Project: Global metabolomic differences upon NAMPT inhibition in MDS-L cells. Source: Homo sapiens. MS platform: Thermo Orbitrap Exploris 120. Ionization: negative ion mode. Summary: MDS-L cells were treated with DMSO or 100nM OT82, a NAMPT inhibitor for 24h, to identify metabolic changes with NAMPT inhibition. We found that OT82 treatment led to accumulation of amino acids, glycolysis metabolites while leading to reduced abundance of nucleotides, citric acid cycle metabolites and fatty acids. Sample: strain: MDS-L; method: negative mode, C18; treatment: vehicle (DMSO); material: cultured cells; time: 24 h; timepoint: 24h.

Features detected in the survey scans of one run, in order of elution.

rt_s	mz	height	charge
177	816.576	4.2e4	-
177	425.185	5.6e4	-
177	366.222	5.3e4	-
177	421.148	3.8e4	-
177	84.009	3.4e4	-
177	269.212	3.2e4	-
177	212.999	3.2e4	-
177	138.890	3.0e4	-
177	779.566	2.8e4	-
178	500.278	1.4e5	-
178	580.360	5.1e4	-
178	417.211	4.8e4	-
178	677.449	4.5e4	-
178	96.020	4.0e4	-
178	883.533	3.5e4	-
178	117.020	3.2e4	-
178	597.529	1.0e5	1
178	249.153	4.1e4	-
178	155.035	3.0e4	-
178	185.045	5.7e4	-
178	201.040	4.5e4	-
178	275.114	2.9e4	-
178	768.531	3.1e4	-
179	535.349	3.5e4	-
179	299.114	3.0e4	-
179	317.161	2.8e4	-
179	538.377	5.0e4	-
179	612.386	4.5e4	-
179	79.018	2.9e4	-
179	144.923	4.8e4	-
179	227.129	4.5e4	-
179	113.061	4.2e4	-
179	116.904	3.2e4	-
180	257.176	4.3e4	-
180	303.109	4.1e4	-
180	189.077	3.6e4	-
180	513.355	3.5e4	-
180	341.270	3.4e4	-
180	760.512	3.0e4	-
180	169.087	2.8e4	-
180	82.954	2.5e5	-
180	163.040	8.7e4	-
180	223.020	4.3e4	-
180	345.883	4.3e4	-
180	163.912	3.3e4	-
180	229.145	3.3e4	-
180	233.103	3.2e4	-
180	302.073	3.0e4	-
180	539.326	2.9e4	-
180	122.024	2.8e4	-
180	181.018	2.7e4	-
180	311.296	2.6e5	1
180	387.293	3.8e4	-
180	125.061	3.5e4	-
180	237.099	3.5e4	-
180	112.999	2.9e4	-
180	99.009	2.8e4	-
181	641.591	6.0e4	-
181	162.866	4.3e4	-
181	395.293	3.4e4	-
181	285.134	3.4e4	-
181	182.989	3.3e4	-
181	580.361	2.9e4	-
181	521.397	3.1e4	-
181	243.160	3.0e4	-
181	136.863	2.6e5	-
181	143.991	1.4e5	-
181	118.918	5.3e4	-
181	391.289	4.0e4	-
181	116.947	4.0e4	-
181	536.406	3.8e4	-
181	173.829	3.3e4	-
181	215.129	3.1e4	-
181	116.972	1.2e5	-
181	171.832	4.7e4	-
181	184.916	3.5e4	-
181	404.328	3.3e4	-
181	149.945	3.2e4	-
182	679.547	4.6e4	-
182	221.067	4.1e4	-
182	877.509	4.1e4	-
182	329.160	3.5e4	-
182	513.365	3.1e4	-
182	227.129	3.0e4	-
182	199.170	3.1e4	-
182	215.859	2.8e4	-
182	337.311	1.1e5	-
182	367.270	6.0e4	-
182	342.177	3.9e4	-
182	130.957	3.9e4	-
182	95.025	2.8e4	-
182	618.485	2.8e4	-
182	87.009	2.5e5	-
182	653.459	5.3e4	-
182	122.024	3.7e4	-
182	158.911	3.1e4	-
182	475.382	2.9e4	-
183	212.911	3.4e4	-
183	521.387	3.1e4	-
183	145.039	2.9e4	-
183	136.991	5.0e4	-
183	704.569	4.5e4	-
183	117.019	4.3e4	-
183	320.190	4.0e4	-
183	513.355	3.8e4	-
183	177.913	3.1e4	-
183	411.093	2.9e4	-
183	99.926	3.8e5	-
183	100.926	5.3e4	-
183	301.129	4.2e4	-
183	249.153	3.7e4	-
183	189.077	3.3e4	-
183	82.029	2.9e4	-
184	731.630	5.3e4	-
184	98.025	4.2e4	-
184	185.046	5.1e4	-
184	249.985	4.8e4	-
184	302.073	4.5e4	-
184	137.987	4.4e4	-
184	145.027	3.6e4	-
184	338.761	3.6e4	-
184	511.473	3.1e5	1
184	533.455	2.3e5	1
184	136.863	2.3e5	-
184	313.192	1.8e5	1
184	137.892	1.2e5	-
184	561.438	8.2e4	-
184	133.992	8.2e4	-
184	136.893	6.6e4	-
184	354.204	6.4e4	-
184	397.254	5.5e4	-
184	571.326	4.7e4	-
184	116.946	4.6e4	-
184	138.890	4.0e4	-
184	116.905	3.5e4	-
184	134.047	3.2e4	-
184	729.626	3.9e5	1
184	323.220	2.3e5	1
184	301.238	1.8e5	1
184	340.210	1.3e5	-
184	790.594	7.5e4	-
184	807.603	6.0e4	1
184	291.210	5.2e4	-
184	137.024	3.9e4	-
184	183.066	3.6e4	-
184	353.210	3.3e4	-
185	395.151	1.8e5	-
185	160.936	1.7e5	-
185	495.318	1.1e5	-
185	163.040	7.1e4	-
185	121.944	3.9e4	-
185	199.851	3.6e4	-
185	512.362	2.4e5	-
185	83.025	1.9e5	-
185	248.582	1.1e5	-
185	485.271	1.1e5	-
185	303.109	7.8e4	-
185	171.832	6.0e4	-
185	168.034	5.3e4	-
185	789.592	5.1e4	-
185	792.555	4.0e4	-
185	299.114	4.0e4	-
185	677.449	4.0e4	-
185	301.093	3.8e4	-
185	289.129	3.6e4	-
185	259.864	3.4e4	-
185	570.331	3.4e4	-
185	773.533	3.0e4	-
185	116.893	4.0e4	-
185	345.028	3.7e4	-
186	126.936	6.7e4	-
186	114.020	6.3e4	-
186	269.103	4.5e4	-
186	196.028	4.1e4	-
186	129.976	4.0e4	-
186	210.044	3.9e4	-
186	559.471	3.8e4	-
186	127.077	3.7e4	-
186	257.067	3.4e4	-
186	795.550	3.3e4	-
186	101.934	3.3e4	-
186	135.895	3.5e5	-
186	858.522	5.4e4	-
186	421.166	5.0e4	-
186	538.377	3.5e4	-
186	158.911	3.4e4	-
186	269.212	3.4e4	-
186	521.334	3.2e4	-
186	377.236	2.0e5	-
186	180.034	1.6e5	-
186	363.252	1.5e5	-
186	174.887	1.3e5	-
186	755.641	7.9e4	1
186	242.176	5.7e4	-
186	68.002	5.0e4	-
186	349.236	4.9e4	-
186	327.254	3.9e4	-
186	315.109	3.2e4	-
187	147.959	2.6e5	-
187	468.282	3.8e4	-
187	810.529	3.6e4	-
187	157.886	3.5e4	-
187	113.024	3.2e4	-
187	383.295	5.8e4	-
187	121.015	3.1e4	-
187	279.164	5.6e4	-
187	116.895	3.2e4	-
187	516.391	1.9e5	-
187	590.339	5.4e4	-
187	513.355	4.7e4	-
187	792.555	3.3e4	-
187	116.908	3.0e4	-
187	83.050	3.0e4	-
188	155.002	3.3e5	-
188	299.149	5.8e4	-
188	417.211	4.5e4	-
188	149.945	4.0e4	-
188	115.950	3.5e4	-
188	215.859	3.4e4	-
188	169.087	3.1e4	-
188	211.061	2.8e4	-
188	147.019	3.9e4	-
188	378.294	3.7e4	-
188	156.991	5.9e4	-
188	877.509	4.5e4	-
188	858.521	3.3e4	-
188	181.018	2.9e4	-
188	249.078	4.3e4	-
189	819.595	5.3e4	-
189	366.221	4.4e4	-
189	116.912	3.3e4	-
189	128.933	4.0e4	-
189	116.947	3.5e4	-
189	121.016	3.5e4	-
189	184.916	3.1e4	-
189	181.014	2.9e4	-
189	233.103	2.9e4	-
189	597.368	4.2e4	-
189	237.099	4.2e4	-
189	473.283	3.3e4	-
189	470.261	3.1e4	-
189	166.023	3.0e4	-
189	515.281	2.8e4	-
189	417.322	9.6e4	-
189	393.278	6.7e4	-
189	145.027	3.4e4	-
190	270.252	3.4e4	-
190	451.291	3.3e4	-
190	275.114	3.0e4	-
190	119.947	1.2e5	-
190	857.518	6.5e4	-
190	840.576	4.2e4	-
190	137.024	3.8e4	-
190	249.153	3.4e4	-
190	201.040	3.1e4	-
190	612.386	2.8e4	-
190	213.113	2.8e4	-
190	116.972	1.0e5	-
190	321.210	4.4e4	-
190	189.077	3.7e4	-
190	221.067	3.5e4	-
190	122.024	3.3e4	-
190	317.779	3.1e4	-
190	269.103	3.1e4	-
191	804.575	3.3e4	-
191	99.926	3.1e5	-
191	377.299	7.7e4	-
191	185.046	3.6e4	-
191	425.258	3.3e4	-
191	221.801	3.2e4	-
191	257.176	3.0e4	-
191	371.138	2.8e4	-
191	119.035	2.8e4	-
191	119.933	7.2e4	-
191	171.832	4.5e4	-
191	243.124	4.4e4	-
191	243.160	4.1e4	-
191	68.002	4.0e4	-
191	128.942	3.9e4	-
191	141.936	3.1e4	-
191	373.297	3.0e4	-
191	185.155	2.8e4	-
191	307.264	9.8e4	-
191	227.074	4.6e4	-
191	177.913	3.2e4	-
191	202.906	3.0e4	-
192	83.025	1.3e5	-
192	313.078	4.4e4	-
192	129.976	4.2e4	-
192	75.009	4.2e4	-
192	212.911	2.9e4	-
192	258.845	2.8e4	-
192	136.893	5.4e4	-
192	272.820	5.1e4	-
192	704.569	4.2e4	-
192	536.406	4.1e4	-
192	207.012	4.1e4	-
192	121.944	4.1e4	-
192	317.124	3.7e4	-
192	199.134	3.5e4	-
192	453.271	3.5e4	-
192	179.056	3.2e4	-
192	411.094	3.0e4	-
192	113.061	3.9e4	-
192	99.045	3.7e4	-
192	115.950	3.3e4	-
193	858.522	6.1e4	-
193	155.071	4.6e4	-
193	71.014	4.4e4	-
193	223.020	3.8e4	-
193	113.024	3.5e4	-
193	185.045	3.4e4	-
193	521.387	3.3e4	-
193	145.039	3.1e4	-
193	116.952	4.9e4	-
193	836.539	4.2e4	-
193	239.060	3.1e4	-
193	399.975	5.6e4	-
193	169.051	4.6e4	-
193	211.988	3.6e4	-
193	117.020	3.3e4	-
193	162.866	2.8e4	-
194	83.050	3.5e4	-
194	329.161	3.4e4	-
194	247.082	3.1e4	-
194	599.544	7.0e4	1
194	145.027	5.5e4	-
194	84.009	3.7e4	-
194	369.259	5.3e4	-
194	117.019	4.4e4	-
194	227.129	4.0e4	-
194	99.926	3.4e5	-
194	366.222	6.3e4	-
194	381.232	6.0e4	-
194	241.996	4.3e4	-
194	217.108	3.8e4	-
194	487.268	3.7e4	-
194	257.176	3.6e4	-
194	163.912	3.4e4	-
194	351.252	3.3e4	-
194	551.363	3.2e4	-
194	145.087	3.0e4	-
194	169.087	3.0e4	-
195	88.004	1.1e5	-
195	115.921	8.8e4	-
195	163.040	5.6e4	-
195	118.918	3.9e4	-
195	171.831	3.8e4	-
195	403.289	3.8e4	-
195	299.113	3.7e4	-
195	97.931	3.4e4	-
195	239.093	3.3e4	-
195	122.024	3.2e4	-
195	199.851	3.1e4	-
195	116.903	3.0e4	-
195	137.987	2.9e4	-
195	810.528	2.9e4	-
195	212.979	4.1e4	-
195	306.201	3.9e4	-
195	804.576	3.2e4	-
195	171.030	4.1e4	-
195	211.061	3.7e4	-
195	271.082	3.3e4	-
195	116.951	3.2e4	-
195	898.490	3.0e4	-
196	116.945	4.6e4	-
196	158.912	3.9e4	-
196	87.009	2.4e5	-
196	571.326	3.7e4	-
196	345.028	3.6e4	-
196	221.067	3.4e4	-
196	378.294	3.1e4	-
196	307.195	5.7e4	-
196	171.832	5.3e4	-
196	425.110	4.4e4	-
196	185.046	4.3e4	-
196	171.048	3.6e4	-
196	173.118	3.4e4	-
196	297.280	3.1e4	-
196	158.082	3.0e4	-
196	671.298	2.9e4	-
196	138.020	2.9e4	-
196	253.217	2.8e4	-
196	792.554	2.7e4	-
197	403.306	1.4e5	1
197	704.569	4.1e4	-
197	289.129	3.9e4	-
197	445.239	3.9e4	-
197	116.913	3.6e4	-
197	395.293	3.0e4	-
197	393.278	3.2e5	1
197	840.576	4.0e4	-
197	561.438	3.2e4	-
197	400.307	2.8e4	-
197	836.539	3.5e4	-
198	130.957	4.0e4	-
198	320.190	3.3e4	-
198	116.972	1.2e5	-
198	237.099	3.4e4	-
198	116.910	4.0e4	-
